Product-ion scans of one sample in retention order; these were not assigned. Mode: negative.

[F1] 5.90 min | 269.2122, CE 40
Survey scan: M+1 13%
Mid: m/z 78.1086
High: m/z 59.0127; 269.2123

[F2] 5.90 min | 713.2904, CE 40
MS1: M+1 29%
Mid: m/z 86.9991; 174.9688; 552.4041
High: m/z 61.9871

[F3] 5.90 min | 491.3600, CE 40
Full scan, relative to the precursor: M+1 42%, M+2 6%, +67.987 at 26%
High: m/z 52.0313; 181.8920; 253.8425; 301.7734; 301.8070

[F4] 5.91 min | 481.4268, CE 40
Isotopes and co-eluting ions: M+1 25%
Mid: m/z 193.0756; 224.8634; 300.2710; 301.8026; 375.0655; 409.0004
High: m/z 81.0333; 83.0491; 481.4261

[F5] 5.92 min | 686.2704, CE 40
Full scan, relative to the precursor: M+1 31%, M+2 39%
Mid: m/z 57.9563; 185.0696; 471.9393; 588.2442
High: m/z 301.7906

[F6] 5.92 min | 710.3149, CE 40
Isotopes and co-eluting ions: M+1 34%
Mid: m/z 52.0385; 61.9873; 301.7838
High: m/z 59.0125

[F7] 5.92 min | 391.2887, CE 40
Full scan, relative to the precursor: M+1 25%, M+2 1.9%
Low: m/z 331.2678
High: m/z 59.0126

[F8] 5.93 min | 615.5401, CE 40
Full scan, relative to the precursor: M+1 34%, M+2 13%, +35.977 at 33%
Low: m/z 86.0952; 153.0409; 219.2030; 301.7928; 443.3449; 602.8436
High: m/z 283.2647

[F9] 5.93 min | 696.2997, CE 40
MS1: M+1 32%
Mid: m/z 52.0634; 88.9277
High: m/z 301.7690; 301.8105; 302.6749; 378.3217

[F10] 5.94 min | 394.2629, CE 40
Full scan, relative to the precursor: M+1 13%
Mid: m/z 77.9310
High: m/z 59.0126; 61.9871; 301.7900

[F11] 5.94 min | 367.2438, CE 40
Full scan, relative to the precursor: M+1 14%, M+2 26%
High: m/z 59.0124; 71.0710; 217.0035; 301.7956

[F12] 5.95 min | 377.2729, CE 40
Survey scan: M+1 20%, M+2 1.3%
High: m/z 201.1754; 216.0357; 297.9457; 327.2396

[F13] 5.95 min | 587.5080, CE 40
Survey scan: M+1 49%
Low: m/z 117.0631; 196.7955; 451.2833
Mid: m/z 61.9874
High: m/z 255.2330

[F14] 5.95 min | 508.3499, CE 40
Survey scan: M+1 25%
Mid: m/z 301.7734; 301.8164; 335.8363
High: m/z 61.9870

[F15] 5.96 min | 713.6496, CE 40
Low: m/z 71.0806; 107.9295; 117.1024; 301.7679; 301.8079; 358.3196; 381.4264; 424.4523
Mid: m/z 381.3734
High: m/z 61.9870

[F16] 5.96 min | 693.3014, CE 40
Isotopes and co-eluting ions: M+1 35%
High: m/z 76.7038; 297.3952; 301.7842

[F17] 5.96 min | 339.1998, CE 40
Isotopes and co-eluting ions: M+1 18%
Low: m/z 211.8739; 301.8066
High: m/z 183.0112; 339.1999

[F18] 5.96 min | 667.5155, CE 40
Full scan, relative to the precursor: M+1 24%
Mid: m/z 69.0333; 78.9581; 81.0334; 103.0069; 301.7788; 365.9326; 400.7917; 420.9231; 475.0988
High: m/z 83.0491

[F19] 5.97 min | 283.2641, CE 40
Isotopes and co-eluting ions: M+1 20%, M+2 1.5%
Low: m/z 283.3376
High: m/z 283.2641

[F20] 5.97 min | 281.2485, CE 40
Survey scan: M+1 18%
Low: m/z 102.0746
High: m/z 281.2485

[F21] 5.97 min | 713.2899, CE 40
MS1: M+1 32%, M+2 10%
Low: m/z 59.0128; 74.9412; 232.7646; 270.8637; 301.7750; 301.8103; 311.7445; 509.7738
Mid: m/z 381.3736
High: m/z 61.9870

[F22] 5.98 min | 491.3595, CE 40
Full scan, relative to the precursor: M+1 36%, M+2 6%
High: m/z 234.9925; 236.9301; 284.1893; 301.7904

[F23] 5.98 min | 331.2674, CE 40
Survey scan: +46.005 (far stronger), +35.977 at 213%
Low: m/z 59.0123; 76.9691; 99.0807; 127.0003; 164.8578; 213.1348; 237.1502; 301.7784
Mid: m/z 295.2469; 313.2568
High: m/z 331.2674

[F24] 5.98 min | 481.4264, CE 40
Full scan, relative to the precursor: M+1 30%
Low: m/z 180.9085; 321.2974; 454.1980
Mid: m/z 301.7752; 301.8073; 481.4232
High: m/z 81.0333; 83.0490

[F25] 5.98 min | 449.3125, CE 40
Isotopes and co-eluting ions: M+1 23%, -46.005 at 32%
Mid: m/z 54.8378; 117.1735; 147.0491; 158.4286; 230.4485; 337.8789
High: m/z 301.7886

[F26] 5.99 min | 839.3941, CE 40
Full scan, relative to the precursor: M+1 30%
Low: m/z 133.9320; 259.0615; 468.2131; 475.4337; 750.4107
High: m/z 61.9871

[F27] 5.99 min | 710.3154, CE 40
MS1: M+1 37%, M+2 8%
Low: m/z 111.9493; 211.9008; 301.7637; 355.7382
Mid: m/z 301.8063
High: m/z 59.0125

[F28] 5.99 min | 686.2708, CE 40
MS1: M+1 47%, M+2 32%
Mid: m/z 61.5180; 94.8261; 104.6829; 151.3838; 179.2358; 317.1286
High: m/z 301.7849

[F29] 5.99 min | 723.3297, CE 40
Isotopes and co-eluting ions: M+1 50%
Low: m/z 52.1790; 58.7018; 69.3509; 143.4582; 237.9431
Mid: m/z 58.4326; 301.7866
High: m/z 61.9870

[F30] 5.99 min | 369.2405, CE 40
High: m/z 59.9917; 64.9344; 80.9152; 100.0735; 121.9331; 122.8472; 228.2034; 301.8002

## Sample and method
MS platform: Thermo Q Exactive HF hybrid Orbitrap
Run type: blank
Study: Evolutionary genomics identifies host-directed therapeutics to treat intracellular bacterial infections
